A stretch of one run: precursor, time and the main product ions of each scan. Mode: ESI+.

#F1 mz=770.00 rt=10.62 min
'119.087': 15 | '133.103': 17 | '135.117': 11 | '327.206': 15 | '335.256': 13 | '533.254': 11 | '550.276': 100 | '551.271': 22 | '593.272': 14 | '654.602': 38 | '682.632': 23 | '683.639': 16 | '696.648': 11 | '712.681': 11

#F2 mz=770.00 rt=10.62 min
'81.069': 9 | '121.101': 10 | '135.119': 10 | '147.118': 13 | '283.236': 14 | '283.266': 11 | '327.208': 16 | '550.270': 100 | '551.276': 35 | '593.279': 22 | '654.607': 22 | '655.596': 9 | '682.635': 14 | '684.642': 17

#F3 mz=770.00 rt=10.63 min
'145.102': 10 | '248.070': 8 | '255.207': 9 | '283.240': 14 | '283.261': 9 | '327.206': 17 | '550.272': 100 | '551.277': 44 | '552.267': 12 | '564.286': 8 | '593.278': 10 | '654.605': 36 | '683.645': 8 | '684.645': 14

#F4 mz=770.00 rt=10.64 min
'201.167': 6 | '255.210': 8 | '280.039': 7 | '283.244': 11 | '313.273': 7 | '327.206': 6 | '550.272': 100 | '551.270': 28 | '552.269': 7 | '593.283': 9 | '636.593': 6 | '654.599': 17 | '682.644': 11 | '683.629': 6

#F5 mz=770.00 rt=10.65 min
'109.103': 9 | '123.118': 10 | '157.120': 11 | '159.118': 10 | '161.136': 9 | '283.243': 11 | '327.208': 12 | '550.270': 100 | '551.277': 36 | '654.611': 13 | '655.614': 9 | '682.632': 16 | '684.658': 9 | '710.675': 10

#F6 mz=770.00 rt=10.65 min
'133.102': 13 | '147.117': 13 | '157.124': 15 | '163.147': 11 | '280.043': 11 | '283.234': 29 | '283.270': 19 | '313.274': 12 | '327.211': 11 | '550.271': 100 | '551.274': 55 | '654.606': 25 | '682.651': 12 | '684.652': 16

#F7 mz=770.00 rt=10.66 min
'147.114': 14 | '149.133': 11 | '173.132': 12 | '283.237': 18 | '283.264': 21 | '550.271': 100 | '551.276': 35 | '564.284': 19 | '593.276': 26 | '654.609': 28 | '655.605': 17 | '682.636': 29 | '684.631': 19 | '685.658': 13

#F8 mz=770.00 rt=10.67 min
'105.070': 28 | '107.090': 24 | '121.102': 28 | '201.165': 28 | '203.179': 27 | '283.265': 34 | '327.207': 38 | '397.381': 28 | '550.271': 100 | '551.277': 32 | '654.607': 40 | '682.637': 39 | '684.630': 27 | '712.676': 26

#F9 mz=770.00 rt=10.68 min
'145.100': 29 | '159.119': 26 | '185.132': 31 | '215.180': 41 | '290.178': 29 | '327.208': 22 | '533.255': 36 | '550.270': 100 | '551.276': 47 | '564.286': 31 | '593.271': 33 | '654.601': 31 | '682.635': 44 | '683.641': 30

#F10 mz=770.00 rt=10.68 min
'95.088': 44 | '107.089': 53 | '133.097': 45 | '159.119': 71 | '290.176': 41 | '327.203': 58 | '550.277': 100 | '564.285': 44 | '593.275': 56 | '654.609': 78 | '655.607': 65 | '682.642': 77 | '684.650': 45 | '710.669': 40

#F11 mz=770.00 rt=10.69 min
'147.121': 27 | '159.115': 40 | '173.132': 44 | '283.265': 30 | '290.177': 30 | '327.210': 29 | '533.263': 35 | '550.273': 100 | '564.285': 42 | '593.277': 37 | '654.605': 60 | '682.640': 47 | '684.647': 38 | '712.682': 29

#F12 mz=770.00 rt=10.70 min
'159.119': 30 | '161.134': 34 | '227.181': 28 | '313.275': 35 | '533.252': 30 | '550.274': 100 | '551.275': 41 | '564.289': 48 | '593.267': 35 | '654.609': 41 | '655.606': 27 | '682.634': 95 | '683.633': 30 | '684.649': 55

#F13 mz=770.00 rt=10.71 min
'145.102': 59 | '159.119': 51 | '283.265': 75 | '297.264': 42 | '327.210': 89 | '533.255': 53 | '550.272': 75 | '592.267': 42 | '593.276': 69 | '654.604': 99 | '655.605': 47 | '682.636': 100 | '683.638': 42 | '684.645': 76

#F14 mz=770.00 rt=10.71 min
'109.102': 44 | '121.103': 58 | '133.101': 54 | '145.104': 45 | '159.116': 49 | '290.178': 64 | '327.206': 78 | '533.255': 54 | '550.273': 100 | '593.274': 92 | '654.606': 98 | '682.629': 97 | '683.642': 49 | '684.648': 53

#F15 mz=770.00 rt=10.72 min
'109.100': 44 | '121.100': 73 | '159.117': 43 | '187.153': 41 | '283.264': 61 | '313.274': 43 | '327.207': 50 | '397.385': 45 | '533.256': 62 | '550.275': 56 | '564.281': 75 | '593.274': 68 | '682.636': 100 | '684.655': 55

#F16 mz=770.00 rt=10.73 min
'109.101': 30 | '121.100': 30 | '133.101': 35 | '173.131': 32 | '311.294': 38 | '313.278': 38 | '533.250': 50 | '550.272': 100 | '564.291': 34 | '593.277': 76 | '654.608': 36 | '682.637': 43 | '683.630': 36 | '684.651': 60

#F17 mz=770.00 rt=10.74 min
'109.102': 42 | '135.118': 63 | '187.150': 43 | '199.149': 42 | '201.163': 41 | '283.263': 63 | '290.177': 37 | '327.208': 45 | '533.263': 42 | '550.274': 100 | '564.284': 39 | '593.282': 78 | '684.645': 57 | '685.650': 38

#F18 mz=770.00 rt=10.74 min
'119.086': 57 | '135.116': 54 | '145.100': 62 | '173.134': 50 | '201.166': 56 | '283.264': 95 | '533.253': 57 | '550.281': 87 | '564.289': 54 | '593.274': 100 | '654.609': 57 | '682.635': 86 | '683.637': 54 | '684.651': 59

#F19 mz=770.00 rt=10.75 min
'135.119': 49 | '147.117': 50 | '159.118': 55 | '199.149': 43 | '283.263': 55 | '309.279': 43 | '313.276': 43 | '550.276': 59 | '551.278': 45 | '564.286': 62 | '593.272': 68 | '664.624': 49 | '682.640': 100 | '696.645': 44

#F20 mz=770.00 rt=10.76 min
'105.071': 48 | '133.101': 56 | '135.114': 48 | '161.132': 57 | '187.146': 42 | '283.267': 44 | '495.272': 41 | '533.257': 73 | '564.292': 72 | '575.498': 47 | '593.274': 100 | '682.631': 96 | '683.640': 53 | '684.654': 81

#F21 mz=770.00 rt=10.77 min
'133.102': 68 | '147.119': 46 | '159.117': 59 | '187.148': 56 | '397.384': 47 | '550.264': 54 | '593.270': 61 | '607.397': 45 | '654.606': 65 | '655.608': 41 | '663.456': 46 | '682.632': 100 | '683.627': 46 | '684.645': 67

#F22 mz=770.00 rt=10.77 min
'107.087': 63 | '119.087': 57 | '145.102': 72 | '147.113': 61 | '159.119': 68 | '173.131': 70 | '283.266': 79 | '327.207': 60 | '533.253': 71 | '550.274': 74 | '564.285': 97 | '593.272': 84 | '594.284': 62 | '682.638': 100

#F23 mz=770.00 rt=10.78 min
'133.101': 39 | '145.104': 42 | '147.117': 47 | '161.131': 67 | '189.163': 40 | '283.263': 64 | '327.210': 42 | '550.275': 96 | '564.290': 45 | '593.282': 90 | '663.462': 55 | '682.638': 100 | '683.642': 65 | '684.653': 59

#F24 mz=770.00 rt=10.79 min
'149.134': 56 | '161.133': 81 | '187.148': 66 | '283.263': 100 | '311.295': 48 | '313.276': 60 | '327.208': 56 | '533.258': 64 | '550.279': 87 | '551.332': 59 | '564.291': 62 | '593.280': 94 | '663.457': 79 | '682.631': 90

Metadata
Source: Sceletium
Preparation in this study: Dried leaves ground in liquid nitrogen, extracted in methanol (50 mg/mL) with vortexing and sonication. UPLC BEH C18, ammonium hydroxide water/acetonitrile gradient, 13 min, Synapt G2 qToF ESI positive, MSE.
Method: UPLC BEH C18, Synapt G2 qToF, ESI positive, MSE
Extract: methanol
Material: leaf
Title: Sceletium Molecular Networking - All Data
